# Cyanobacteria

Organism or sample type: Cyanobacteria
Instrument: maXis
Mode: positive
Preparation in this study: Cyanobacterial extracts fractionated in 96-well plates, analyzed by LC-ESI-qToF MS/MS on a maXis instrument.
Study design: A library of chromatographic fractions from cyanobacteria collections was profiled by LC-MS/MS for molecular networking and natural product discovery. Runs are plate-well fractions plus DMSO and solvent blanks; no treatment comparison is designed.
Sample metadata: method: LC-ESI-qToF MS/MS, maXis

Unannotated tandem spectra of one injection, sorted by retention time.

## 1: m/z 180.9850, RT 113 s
97.9696 28
99.9479 9
101.0025 100
102.9998 14
113.9616 11
114.9863 10
141.9581 49
159.9677 11
162.9713 17
162.9874 16

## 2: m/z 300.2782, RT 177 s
140.1425 6
203.1802 3
220.9353 5
223.0928 4
240.9863 3
250.0390 3
256.0066 3
263.7344 4
264.2400 5
300.2784 100

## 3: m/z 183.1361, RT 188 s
97.9675 12
126.9678 10
127.0941 9
141.9590 21
143.9577 11
144.1846 9
145.0977 12
150.0798 9
163.1118 9
183.1353 100

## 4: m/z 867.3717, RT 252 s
357.0652 8
419.9211 7
437.2050 7
453.1683 100
454.1698 37
455.1696 27
673.2847 7
673.4500 8
757.3369 6
787.8002 8

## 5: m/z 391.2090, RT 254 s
135.0775 21
151.0351 14
191.0681 100
245.1156 26
247.1302 24
303.1222 24
305.1348 12
357.2038 12
389.1879 13
391.2073 33

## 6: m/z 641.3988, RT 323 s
207.0994 23
246.1590 13
268.1371 11
287.1641 22
331.1880 24
333.2004 100
334.2072 11
337.1695 15
355.1837 34
356.1842 21

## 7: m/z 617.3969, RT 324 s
149.0943 15
207.0968 16
208.1030 9
246.1588 16
287.1614 11
309.2028 48
331.1845 18
332.1903 11
333.2033 100
334.2043 19

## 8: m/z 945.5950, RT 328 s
211.0637 21
229.0752 40
291.1281 36
309.1380 20
331.1581 80
349.1697 100
350.1693 18
355.1872 36
367.1758 38
641.3770 21

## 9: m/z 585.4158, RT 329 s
145.1024 18
147.1226 20
233.1547 19
275.2010 100
276.2052 16
293.2092 49
351.3229 17
413.3103 32
567.4063 23
583.3266 17

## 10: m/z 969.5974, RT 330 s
211.0622 16
251.0969 20
269.1075 16
291.1254 33
309.1356 16
331.1573 52
349.1660 100
350.1756 19
367.1789 33
663.3781 18

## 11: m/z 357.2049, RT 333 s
149.0552 10
229.1214 38
230.1202 16
269.1519 11
270.1583 100
271.1600 21
311.1631 43
339.1919 10
355.1873 16
357.2042 37

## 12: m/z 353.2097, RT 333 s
125.0242 5
137.0972 5
145.0320 6
194.1534 5
241.2243 6
293.1400 5
294.1222 5
317.7021 7
341.3705 6
353.2078 100

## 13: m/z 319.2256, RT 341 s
143.0851 12
168.0918 11
169.0990 15
185.1316 21
201.1275 9
217.1197 11
221.1491 11
299.2055 27
317.2091 10
319.2223 100

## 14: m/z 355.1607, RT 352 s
150.0647 13
187.0289 15
191.0682 58
213.1237 52
231.0990 100
232.1050 13
269.1131 13
271.1280 13
339.1903 32
353.2044 17

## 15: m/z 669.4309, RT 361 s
206.1275 29
228.1106 42
247.1274 14
313.1767 11
335.2195 100
336.2220 23
357.2016 94
358.2095 24
359.2191 57
360.2155 18

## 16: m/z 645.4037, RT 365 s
206.1270 3
207.0990 9
235.1273 2
247.1307 32
248.1352 5
317.2087 19
318.2100 6
333.2029 3
335.2199 100
336.2231 14

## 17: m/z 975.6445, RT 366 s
229.0762 25
251.0961 34
269.1048 40
333.1727 56
334.1741 21
351.1835 100
357.1982 25
369.1953 40
545.3121 29
645.3959 29

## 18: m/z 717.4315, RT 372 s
211.0690 25
212.0789 13
251.0964 11
252.1096 20
269.1166 27
337.1786 15
359.2153 18
363.1945 14
381.2010 100
382.2061 23

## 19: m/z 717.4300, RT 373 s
211.0707 18
252.1118 24
293.1132 12
361.2311 12
363.1877 13
377.2248 11
381.2001 100
382.2035 10
385.2333 12
715.4066 14

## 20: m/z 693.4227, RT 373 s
189.0871 7
230.1279 21
259.1314 5
271.1301 35
272.1333 5
341.2078 19
342.2134 5
359.2187 100
360.2228 22
381.1996 8

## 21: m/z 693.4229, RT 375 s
189.0896 11
271.1307 29
272.1321 13
341.2101 9
342.2106 13
359.2198 100
360.2218 24
363.1895 9
377.2285 15
381.2003 11

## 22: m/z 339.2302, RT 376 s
155.1099 9
163.1103 9
171.1166 9
275.2100 12
277.2335 9
299.2197 10
303.1296 9
319.2271 14
337.2157 10
339.2282 100

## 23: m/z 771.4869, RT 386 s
162.1028 10
186.0287 10
229.1204 9
257.0873 13
349.1514 9
413.2331 13
433.2894 15
442.2251 11
603.9223 9
771.4857 100

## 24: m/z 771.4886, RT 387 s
137.0574 7
185.0768 7
189.0593 9
192.0099 9
320.1685 11
397.3518 12
413.2202 9
435.2119 8
520.0662 8
771.4813 100

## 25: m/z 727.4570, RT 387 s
109.1044 10
149.1375 11
361.2326 33
362.2448 10
385.2351 19
388.2587 11
389.2656 14
390.2599 10
683.3685 12
727.4598 100

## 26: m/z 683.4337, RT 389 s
147.1175 8
169.0221 8
225.0923 8
332.1631 10
341.2089 8
345.2061 12
345.2367 11
359.2173 18
395.2050 7
683.4341 100

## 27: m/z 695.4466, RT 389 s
191.0677 18
215.1401 8
231.0975 5
341.2071 11
342.2109 6
359.2195 100
360.2226 30
361.2346 22
363.1909 8
381.2006 7

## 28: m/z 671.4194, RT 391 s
149.0952 9
191.0682 55
235.1297 8
337.2348 41
338.2397 7
341.2067 10
357.1778 13
359.2184 100
360.2208 23
361.2310 9

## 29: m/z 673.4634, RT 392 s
191.0676 88
235.1296 26
236.1339 11
337.2357 71
338.2368 19
341.2086 15
357.1729 18
359.2188 100
360.2209 22
361.2346 19

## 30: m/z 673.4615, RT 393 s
191.0686 64
231.0977 15
235.1301 26
236.1327 14
257.1113 18
337.2339 48
341.2050 15
359.2183 100
360.2220 33
361.2319 22

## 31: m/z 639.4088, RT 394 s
158.9654 2
186.1178 2
215.0858 2
227.1071 3
259.2548 2
301.1397 4
319.2326 2
324.2120 4
529.2056 2
639.4052 100

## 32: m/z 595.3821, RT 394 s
133.0650 4
171.0641 4
201.1422 4
243.1284 4
301.2329 4
399.6556 4
459.1366 4
510.2868 6
524.6689 4
595.3799 100

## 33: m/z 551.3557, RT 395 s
128.9690 8
129.0640 7
135.1185 8
155.0699 7
258.1056 8
275.1107 7
283.1194 7
372.0701 7
392.2617 7
551.3558 100

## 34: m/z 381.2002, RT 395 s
60.0226 45
135.0815 41
177.0502 100
212.0724 48
213.0503 45
217.0781 59
251.1285 43
253.1226 42
254.1213 43
338.2657 40

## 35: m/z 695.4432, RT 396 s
191.0686 17
231.0998 18
337.2159 26
359.2179 85
360.2235 25
361.2311 47
381.2010 26
382.2030 18
385.2322 100
695.4417 16

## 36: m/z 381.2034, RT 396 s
128.1455 36
161.0196 55
177.0556 56
279.2305 43
281.1440 43
339.7173 39
363.1929 64
365.2090 51
371.2227 36
381.2036 100

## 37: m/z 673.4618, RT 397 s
177.1255 13
191.0691 6
231.0956 8
337.2353 100
338.2373 27
341.2088 11
359.2187 89
360.2222 27
361.2340 26
362.2402 8

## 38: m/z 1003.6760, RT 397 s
211.0646 48
229.0746 59
335.1887 60
353.2009 100
357.1727 46
359.2109 45
371.2113 49
667.4456 99
668.4463 36
695.4455 43

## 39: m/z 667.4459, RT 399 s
185.0797 15
211.0650 55
229.0741 58
247.0877 43
335.1884 64
336.2053 17
353.1986 100
371.1672 21
371.2138 56
383.1745 26

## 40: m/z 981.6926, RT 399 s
211.0630 50
229.0724 67
247.0857 41
335.1890 52
353.2000 76
359.2145 38
371.2116 38
383.1730 23
667.4445 100
668.4487 51

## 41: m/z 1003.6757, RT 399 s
211.0637 39
229.0751 69
335.1890 41
353.1982 69
357.1716 62
371.2086 56
375.1825 66
381.1978 69
667.4436 100
689.4257 52

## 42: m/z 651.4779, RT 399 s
177.1247 13
178.1270 1
195.0970 1
235.1285 2
307.2189 1
319.2237 1
337.2354 100
338.2387 21
339.2431 3

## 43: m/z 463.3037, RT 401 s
121.0985 5
273.2411 5
297.0617 5
305.2466 5
337.1579 8
345.2383 5
395.2161 5
405.1256 5
419.1782 6
463.3002 100

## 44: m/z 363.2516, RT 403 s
193.0850 20
194.0891 3
230.0869 2
232.1383 2
233.1141 6
234.1388 3
320.2607 2
343.2231 2
361.2349 11
363.2515 100

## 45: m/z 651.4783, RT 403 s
155.1054 1
207.1001 49
208.1028 7
209.1031 1
235.1311 1
319.2238 3
337.2361 100
338.2396 19
339.2409 3
353.1995 1

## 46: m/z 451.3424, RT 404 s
207.0992 59
293.2511 16
337.2356 60
338.2403 19
415.3165 21
416.3276 21
433.3310 56
434.3334 17
435.3458 23
451.3426 100

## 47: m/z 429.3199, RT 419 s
226.9550 10
319.2220 8
321.0417 9
359.2212 9
382.8862 9
384.3079 8
409.0332 9
409.3150 10
423.0218 9
429.3177 100

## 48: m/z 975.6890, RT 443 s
421.2694 7
439.2829 18
440.2822 6
481.3279 8
482.3291 6
498.9005 5
499.3384 100
500.3428 42
501.3475 9
975.6815 7

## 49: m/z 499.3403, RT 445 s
157.0993 15
273.1494 10
355.2268 13
363.2765 10
405.2443 13
439.1749 11
439.2834 38
440.2871 11
481.3342 14
499.3370 100

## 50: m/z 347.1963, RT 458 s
211.0596 5
223.1465 5
301.1748 5
309.1504 4
316.7165 5
321.1808 6
345.1995 4
345.2339 8
345.2757 4
347.1944 100

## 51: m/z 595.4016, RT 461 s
143.8910 10
197.0960 10
317.1794 100
318.1839 38
321.1823 12
323.1948 14
335.1880 83
336.1925 13
338.2157 10
592.8710 13

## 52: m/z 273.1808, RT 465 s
56.0194 7
109.0990 8
150.0896 8
199.0595 7
212.2084 21
229.2139 19
230.2203 39
248.2308 8
267.1683 9
273.1811 100

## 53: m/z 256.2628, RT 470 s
116.1051 5
128.0670 5
160.0419 7
170.0148 5
175.9884 7
177.1256 5
197.0318 7
235.0208 6
238.2201 5
256.2640 100

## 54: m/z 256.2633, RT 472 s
95.0800 4
102.0912 4
139.1229 4
167.0743 4
178.9859 5
188.9832 4
193.0819 4
221.1475 4
227.1036 4
256.2643 100

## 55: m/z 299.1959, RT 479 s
136.1226 4
139.1205 3
163.1497 3
185.1503 3
198.8293 3
220.2148 3
237.2165 5
238.2208 4
255.9463 3
299.1962 100

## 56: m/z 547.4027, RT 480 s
170.0017 14
246.1738 10
293.1795 87
294.1803 16
311.1882 100
312.1894 19
329.1987 29
330.2053 11
545.3604 16
547.3985 27

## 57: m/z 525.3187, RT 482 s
221.1445 5
299.2005 7
311.1870 8
329.2006 5
443.2346 6
465.2620 42
466.2617 24
522.5974 13
523.6058 13
525.3167 100

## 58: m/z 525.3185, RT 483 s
139.0338 4
231.0137 4
313.1328 4
465.2585 32
466.2585 5
480.2822 4
483.3417 6
522.5974 7
523.6007 6
525.3206 100

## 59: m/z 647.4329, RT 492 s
96.9502 4
159.1215 5
263.1316 4
303.1541 4
343.1938 100
344.1986 14
349.2202 5
361.2036 18
362.2100 5
647.4360 10

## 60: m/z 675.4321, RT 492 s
192.1536 11
223.0635 10
226.9535 9
349.2122 100
350.2212 19
351.2360 10
384.2471 12
473.2890 9
541.3265 9
675.4324 41

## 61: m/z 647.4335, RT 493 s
159.0585 8
165.0145 8
234.0510 8
327.2262 9
329.2238 10
343.1931 100
344.1929 22
345.1979 10
361.2032 10
362.2109 9

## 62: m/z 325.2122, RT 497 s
175.1104 3
271.2226 4
279.2726 3
280.2380 3
281.7059 3
282.2507 4
284.1162 3
323.1434 3
323.2109 3
325.2124 100

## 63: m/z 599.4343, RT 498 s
202.0956 10
305.2304 11
319.1933 88
320.1989 15
323.2324 13
325.3362 10
337.2053 100
338.2094 18
356.2013 13
599.4360 20

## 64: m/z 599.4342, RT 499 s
117.0703 9
319.1970 65
320.1934 20
320.9859 9
325.2141 17
337.2072 100
338.2060 23
339.2143 13
355.2201 12
599.4279 16

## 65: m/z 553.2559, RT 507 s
235.1245 4
255.1129 3
299.1961 4
374.1939 4
400.2304 4
419.1808 6
472.8869 4
518.1132 4
536.4937 4
553.2582 100

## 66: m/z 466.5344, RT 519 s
231.0831 6
242.2767 4
244.9825 4
343.7912 4
347.2689 5
353.2322 8
363.2599 5
419.2039 5
463.4578 4
466.5337 100

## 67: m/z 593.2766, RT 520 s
263.1040 6
335.1335 5
448.2397 5
476.4254 5
492.2567 6
533.2579 11
534.2644 13
591.2610 7
591.3764 8
593.2737 100

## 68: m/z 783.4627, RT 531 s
247.0934 10
333.1479 11
335.1066 10
363.1355 10
375.1398 10
415.1755 12
427.2064 10
695.3661 10
781.4510 10
783.4643 100

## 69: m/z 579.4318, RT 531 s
129.0512 4
267.2680 4
297.0788 4
301.2107 100
302.2170 13
381.2149 4
508.3255 4
571.4699 4
577.8528 6
579.4336 82

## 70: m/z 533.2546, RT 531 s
119.0848 26
279.2290 11
459.2601 10
500.2282 25
501.2229 14
515.2416 39
516.2478 33
518.2546 12
531.3945 12
533.2561 100

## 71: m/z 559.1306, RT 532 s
195.1122 3
216.0925 3
301.2121 100
302.2158 19
303.2197 4
307.2673 2
339.2205 3
342.2518 2
557.3640 6
559.1345 12

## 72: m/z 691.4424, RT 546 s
391.2563 12
406.2808 11
437.8188 11
467.3486 100
467.8482 32
468.3522 44
469.3575 8
485.3627 17
486.3553 16
691.4518 12

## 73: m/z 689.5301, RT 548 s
391.2636 12
406.2791 16
407.2914 20
437.3215 13
437.8247 9
467.3493 100
467.8516 45
468.3546 40
468.8503 10
687.4457 12

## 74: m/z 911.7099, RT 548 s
253.2055 7
406.2833 7
407.2844 13
463.2065 9
467.3459 100
467.8483 14
468.3550 30
485.3569 8
486.3513 7
689.5243 7

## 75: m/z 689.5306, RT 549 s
407.2909 23
425.2972 12
437.3220 18
437.8256 12
452.8141 15
467.3487 100
467.8506 64
468.3522 39
468.8412 12
485.3598 22

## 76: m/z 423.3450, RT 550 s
137.1324 4
161.0329 3
161.1300 4
173.1340 4
199.1495 4
215.1771 4
257.2234 4
331.2042 4
367.2937 10
423.3445 100

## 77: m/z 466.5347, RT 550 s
149.1355 3
188.0840 3
203.0727 4
214.2586 3
252.0828 3
406.2878 4
433.2892 4
463.2691 4
464.5103 3
466.5344 100

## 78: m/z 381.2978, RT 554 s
142.0868 6
183.1245 5
194.1118 6
226.9473 8
250.1712 8
339.1851 7
363.2997 8
379.2506 5
379.3350 8
381.2967 100

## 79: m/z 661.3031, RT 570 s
252.8730 15
376.3368 12
473.2333 16
474.2421 14
487.2411 11
575.2643 19
576.2706 18
615.3804 15
659.4692 16
661.3053 100

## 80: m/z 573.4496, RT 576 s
124.0468 3
131.0822 3
187.1486 3
211.1059 4
218.9034 3
264.1234 3
288.9093 4
293.2795 3
442.3461 3
573.4487 100

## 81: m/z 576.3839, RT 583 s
149.0672 6
226.9577 7
277.2998 5
565.4034 6
565.8944 8
573.3012 5
573.3889 8
573.4383 14
574.4521 7
576.3857 100

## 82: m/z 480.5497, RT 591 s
185.0881 7
254.2902 7
258.2889 8
283.1138 7
329.2512 9
358.7033 8
360.2769 8
413.2795 7
442.3495 6
480.5500 100

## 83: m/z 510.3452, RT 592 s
226.9599 8
307.1772 8
456.1158 10
463.3206 8
464.3220 8
468.9826 8
493.7970 8
507.3246 8
508.5813 100
510.3457 98

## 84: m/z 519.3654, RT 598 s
215.2174 20
247.1250 16
270.3206 34
293.0340 17
353.2911 18
381.2637 16
439.3537 18
453.3131 17
517.5112 34
519.3657 100

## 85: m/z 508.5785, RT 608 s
158.9605 8
226.9515 19
239.9274 8
282.3165 9
410.4873 14
413.2744 8
443.3090 8
465.3235 8
505.3583 9
508.5816 100

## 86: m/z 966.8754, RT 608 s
226.9505 12
492.5454 9
494.5646 100
495.2968 19
495.5649 45
496.2976 7
496.5741 8
514.2996 7
575.2781 8
964.5439 6

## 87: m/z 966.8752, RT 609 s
192.8799 11
201.1259 11
352.9215 10
494.5655 100
495.3030 11
495.5685 51
496.2996 11
496.5761 10
563.2621 9
575.3096 9

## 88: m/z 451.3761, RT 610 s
178.9843 7
197.1097 7
228.2325 7
381.2896 9
385.1954 6
386.2430 7
413.2796 7
414.2586 7
427.2077 6
451.3765 100

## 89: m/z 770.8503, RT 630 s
158.9599 30
226.9512 100
334.0111 12
362.9282 25
430.9133 30
498.9025 44
499.9131 16
566.8826 53
634.8716 23
767.5074 13

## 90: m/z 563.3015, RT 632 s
158.9648 17
226.9524 23
362.9246 39
430.9151 13
435.2444 8
435.2576 7
447.2236 14
461.2380 12
535.3001 10
563.3006 100

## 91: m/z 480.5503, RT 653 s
122.0995 4
201.0892 4
240.1560 5
242.2889 4
254.2773 4
441.3015 3
442.3049 7
446.2816 4
478.5321 3
480.5485 100

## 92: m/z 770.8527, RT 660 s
158.9630 10
226.9507 100
227.9510 12
362.9259 16
430.9103 26
498.9024 31
566.8928 25
634.8848 11
767.4901 7
768.8263 8

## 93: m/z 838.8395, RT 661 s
158.9651 22
226.9513 100
362.9249 24
430.9124 40
498.9048 29
566.8862 64
634.8757 16
702.8633 34
770.8461 16
838.8432 15

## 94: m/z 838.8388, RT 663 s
158.9646 13
226.9517 100
362.9234 33
430.9141 45
431.9131 12
498.8946 26
566.8907 64
634.8745 20
702.8661 44
835.5878 11

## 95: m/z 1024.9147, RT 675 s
158.9619 15
226.9540 35
242.9248 11
430.9068 11
430.9331 16
494.5666 100
495.5690 20
885.5505 10
906.8748 11
968.8478 12

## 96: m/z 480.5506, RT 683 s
173.0273 4
228.2685 4
256.2641 5
258.2848 4
270.3142 4
410.3539 4
440.2674 4
445.2678 4
463.4113 4
480.5498 100

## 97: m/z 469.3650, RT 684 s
160.9720 7
195.0696 8
200.9687 10
226.9533 10
252.8794 8
276.9121 8
466.5373 40
467.2935 8
467.5340 50
469.3643 100

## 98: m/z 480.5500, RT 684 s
144.0054 6
226.9563 5
242.2825 6
243.2873 5
363.8703 5
413.0078 5
441.2955 5
443.0581 8
478.2767 8
480.5507 100

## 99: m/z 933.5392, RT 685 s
226.9492 32
460.2285 19
492.2514 16
519.2373 22
520.2437 29
521.2466 16
575.2567 15
606.2824 17
607.2811 12
933.5337 100

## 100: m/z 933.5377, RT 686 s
430.9194 11
461.2324 10
492.2526 17
519.2382 15
520.2493 41
521.2522 19
576.2523 9
593.2766 15
606.2850 23
933.5380 100

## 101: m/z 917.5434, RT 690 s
226.9503 23
430.9088 13
494.5639 17
495.5676 13
520.2460 21
593.2698 34
785.4552 15
885.5183 64
886.5160 41
917.5405 100

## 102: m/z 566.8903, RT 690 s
158.9635 26
226.9519 100
254.2835 14
282.3169 30
294.9398 48
362.9274 74
430.9087 47
497.2795 23
498.2772 14
564.6250 17

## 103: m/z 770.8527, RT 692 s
158.9649 32
226.9529 100
362.9271 23
430.9090 30
432.9256 13
498.9040 60
566.8901 37
635.8736 11
702.8862 13
770.8529 11

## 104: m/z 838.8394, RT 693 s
158.9649 12
226.9517 100
362.9264 22
364.9348 8
430.9142 21
566.8920 39
634.8810 30
702.8635 32
704.8676 9
770.8450 13

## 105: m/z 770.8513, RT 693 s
158.9629 25
193.0488 8
226.9509 100
362.9242 23
430.9158 41
498.9080 23
566.8892 23
634.8693 12
702.8607 8
768.4917 10

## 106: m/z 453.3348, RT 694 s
158.9713 2
175.0170 2
187.0350 35
188.0392 6
189.0414 2
205.0458 2
226.9543 3
228.0674 2
228.9930 2
453.3322 100

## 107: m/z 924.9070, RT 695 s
226.9502 11
243.9326 3
362.9274 3
494.5633 100
495.5685 47
496.5674 6
498.8622 3
921.6055 3
922.0061 4
924.8992 5

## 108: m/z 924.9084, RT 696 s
167.0764 2
226.9505 6
494.5642 100
495.5674 32
496.5770 11
498.8900 2
521.2797 3
615.4205 3
922.0091 3
924.8989 4

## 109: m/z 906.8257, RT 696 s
158.9663 14
226.9507 100
231.8212 9
362.9242 24
430.9059 14
498.9053 10
565.2266 10
634.8782 26
770.8547 12
904.5864 11

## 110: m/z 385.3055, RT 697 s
144.9814 6
146.1196 9
218.1177 4
309.1257 4
324.3235 4
344.1484 4
353.2388 5
382.4046 5
383.2742 12
385.3047 100

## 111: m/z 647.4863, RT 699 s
226.9503 17
407.2750 15
408.2748 11
518.3899 13
559.3947 52
560.3999 21
629.4786 34
630.4755 14
631.4850 11
647.4835 100

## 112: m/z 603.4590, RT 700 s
226.9476 22
232.1446 13
291.1983 17
313.2712 19
351.2360 11
373.2457 10
430.9132 12
467.0943 12
601.5079 22
603.4573 100

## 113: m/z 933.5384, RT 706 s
226.9501 40
494.5637 16
566.2448 15
575.2673 27
576.2700 24
593.2737 21
653.2998 18
661.3017 19
931.5959 49
933.5345 100

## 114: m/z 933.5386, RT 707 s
226.9503 48
494.5587 48
515.2482 30
520.2448 36
575.2639 47
593.2714 36
661.2989 63
662.3016 42
931.5920 90
933.5312 100

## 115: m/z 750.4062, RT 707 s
226.9472 9
447.8992 5
693.3445 7
695.3384 7
709.3750 100
710.3811 61
711.3788 63
712.3821 31
713.3943 6
747.8538 5

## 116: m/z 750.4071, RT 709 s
226.9496 4
653.3308 3
693.3422 3
709.3759 100
710.3784 42
711.3766 55
712.3793 24
713.3787 3
747.8345 4
750.4026 4

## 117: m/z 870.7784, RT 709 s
158.9638 31
226.9512 100
235.0956 11
354.8853 10
362.9241 18
430.9078 37
508.3528 10
566.8798 30
634.8602 16
732.9615 11

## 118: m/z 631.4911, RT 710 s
158.9636 36
226.9512 100
294.9376 15
319.2205 12
362.9249 71
430.9122 55
498.8971 15
629.4732 20
629.5384 11
631.4881 91
